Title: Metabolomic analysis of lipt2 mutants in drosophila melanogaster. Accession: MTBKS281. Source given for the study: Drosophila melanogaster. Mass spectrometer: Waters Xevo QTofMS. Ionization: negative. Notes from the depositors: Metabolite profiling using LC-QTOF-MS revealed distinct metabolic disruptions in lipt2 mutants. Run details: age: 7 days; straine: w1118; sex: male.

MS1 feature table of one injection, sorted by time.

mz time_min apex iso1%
194.981 10.59 3.0e0 -
352.944 10.60 7.1e0 -
85.031 10.60 5.1e0 -
102.957 10.62 1.3e1 -
131.073 10.62 4.7e0 -
202.987 10.63 9.1e0 -
101.062 10.64 9.1e0 -
87.045 10.65 1.2e1 -
115.041 10.65 4.7e0 -
157.201 10.65 2.0e0 -
119.034 10.67 2.8e1 -
144.974 10.67 1.5e1 -
169.051 10.67 9.1e0 -
128.004 10.67 4.1e0 -
60.017 10.69 6.1e0 -
138.016 10.70 3.0e0 -
131.071 10.71 1.0e1 -
579.027 10.72 1.5e1 -
91.002 10.73 6.1e0 -
61.021 10.73 2.0e0 -
113.030 10.74 2.0e0 -
142.023 10.76 2.5e1 -
130.946 10.76 2.0e1 -
118.930 10.77 2.4e1 -
131.073 10.78 5.1e0 -
85.021 10.78 2.0e0 -
155.074 10.79 1.6e1 -
129.056 10.79 9.2e0 -
336.959 10.79 4.6e0 -
110.901 10.81 2.6e1 -
116.974 10.81 2.0e1 -
134.945 10.81 1.5e1 -
102.955 10.81 1.1e1 -
144.973 10.84 1.5e1 -
179.049 10.84 6.1e0 -
117.021 10.84 5.1e0 -
142.019 10.85 2.8e1 -
89.023 10.86 1.7e1 -
130.949 10.86 1.7e1 -
118.971 10.86 9.1e0 -
112.894 10.86 5.1e0 -
138.018 10.87 6.1e0 -
104.955 10.88 7.1e0 -
59.836 10.88 3.0e0 -
155.070 10.90 2.2e1 -
175.102 10.90 1.8e1 -
169.054 10.90 1.0e1 -
102.960 10.91 1.0e1 -
112.901 10.91 7.1e0 -
181.069 10.93 2.9e1 -
128.008 10.93 5.1e0 -
60.019 10.94 9.3e0 -
73.032 10.94 5.1e0 -
202.094 10.95 1.2e1 -
89.026 10.97 1.5e1 -
202.983 10.97 9.1e0 -
154.084 10.99 1.3e1 -
112.894 10.99 6.1e0 -
255.827 10.99 3.0e0 -
219.044 11.00 8.1e0 -
146.976 11.00 2.0e0 -
197.812 11.01 1.4e1 -
200.103 11.02 1.6e1 -
60.016 11.02 9.1e0 -
117.023 11.02 8.1e0 -
105.021 11.02 3.0e0 -
217.006 11.04 2.5e1 -
102.959 11.04 9.5e0 -
401.151 11.04 2.0e0 -
187.059 11.05 7.1e0 -
101.933 11.05 5.1e0 -
124.049 11.05 4.1e0 -
91.005 11.05 3.0e0 -
99.045 11.06 8.4e0 -
142.020 11.07 1.9e1 -
120.929 11.07 1.4e1 -
173.086 11.07 9.1e0 -
336.966 11.08 7.1e0 -
104.951 11.08 7.1e0 -
100.933 11.09 1.5e1 -
103.037 11.09 3.0e0 -
74.944 11.11 5.1e0 -
153.865 11.11 2.0e0 -
80.920 11.11 2.0e0 -
281.141 11.12 1.6e1 -
282.126 11.14 2.5e1 -
94.927 11.14 8.1e0 -
201.110 11.14 7.1e0 -
218.050 11.14 3.0e0 -
157.050 11.15 2.2e1 -
100.937 11.15 1.7e1 -
195.813 11.15 1.5e1 -
172.094 11.15 1.5e1 -
101.064 11.15 4.8e0 -
168.840 11.15 4.1e0 -
434.927 11.15 2.0e0 -
197.810 11.16 1.5e1 -
102.957 11.16 1.3e1 -
202.097 11.16 1.0e1 -
92.931 11.16 8.1e0 -
104.963 11.16 6.1e0 -
188.092 11.16 3.0e0 -
134.892 11.18 6.1e0 -
159.579 11.18 3.0e0 -
110.899 11.19 1.9e1 -
118.987 11.19 1.9e1 -
200.098 11.19 1.8e1 -
175.097 11.19 1.1e1 -
118.932 11.20 2.5e1 -
130.944 11.20 2.4e1 -
162.982 11.20 1.9e1 -
121.030 11.20 1.1e1 -
115.008 11.20 6.1e0 -
114.062 11.20 4.1e0 -
181.071 11.21 2.7e1 -
112.986 11.22 3.0e1 -
96.966 11.22 8.1e0 -
85.031 11.22 4.1e0 -
87.010 11.23 1.3e1 -
117.022 11.23 8.1e0 -
192.069 11.23 8.1e0 -
101.019 11.23 4.1e0 -
322.960 11.23 4.1e0 -
224.977 11.25 6.1e0 -
181.073 11.26 2.5e1 -
217.050 11.27 3.0e1 -
280.126 11.27 2.4e1 -
199.811 11.27 1.3e1 -
99.048 11.27 1.2e1 -
73.036 11.27 3.0e0 -
130.946 11.28 2.5e1 -
143.032 11.28 1.7e1 -
134.896 11.28 7.1e0 -
171.064 11.29 1.1e1 -
143.983 11.30 6.1e0 -
120.927 11.33 1.1e1 -
175.094 11.33 6.1e0 -
291.012 11.33 2.0e0 -
142.023 11.34 2.5e1 -
60.022 11.34 1.1e1 -
154.091 11.34 8.1e0 -
336.964 11.35 6.1e0 -
105.023 11.35 3.0e0 -
92.928 11.36 1.4e1 -
254.973 11.36 8.1e0 -
262.122 11.37 6.1e0 -
121.032 11.37 4.9e0 -
200.095 11.39 2.2e1 -
202.991 11.39 9.3e0 -
217.005 11.40 1.9e1 -
202.093 11.40 1.8e1 -
110.901 11.40 1.7e1 -
184.066 11.40 1.3e1 -
134.942 11.40 1.1e1 -
161.081 11.40 9.1e0 -
143.979 11.40 7.1e0 -
101.932 11.40 4.1e0 -
281.134 11.40 3.0e0 -
260.758 11.40 2.0e0 -
74.942 11.41 1.0e1 -
224.977 11.42 8.1e0 -
104.957 11.42 7.1e0 -
110.898 11.44 2.1e1 -
201.109 11.44 1.8e1 -
255.064 11.44 1.2e1 -
101.023 11.44 7.1e0 -
87.049 11.44 7.1e0 -
321.000 11.44 6.7e0 -
179.058 11.44 3.0e0 -
155.861 11.44 2.0e0 -
100.933 11.46 2.1e1 -
191.091 11.46 1.0e1 -
121.029 11.46 8.1e0 -
139.072 11.46 8.1e0 -
99.046 11.47 1.3e1 -
113.099 11.47 6.1e0 -
118.969 11.48 1.1e1 -
126.094 11.48 9.1e0 -
120.928 11.48 8.1e0 -
158.509 11.48 7.1e0 -
60.021 11.49 7.0e0 -
259.816 11.50 4.1e0 -
61.016 11.50 3.0e0 -
558.894 11.51 1.0e1 -
96.964 11.51 1.0e1 -
159.994 11.51 4.1e0 -
156.097 11.53 8.1e0 -
102.059 11.53 3.0e0 -
200.097 11.54 2.0e1 -
618.907 11.54 1.0e1 -
201.029 11.54 2.0e0 -
169.047 11.55 1.3e1 -
118.931 11.56 2.0e1 -
181.068 11.57 2.8e1 -
128.955 11.58 2.8e1 -
116.971 11.58 2.1e1 -
144.973 11.58 1.5e1 -
143.977 11.58 7.1e0 -
128.008 11.58 6.1e0 -
228.124 11.58 6.1e0 -
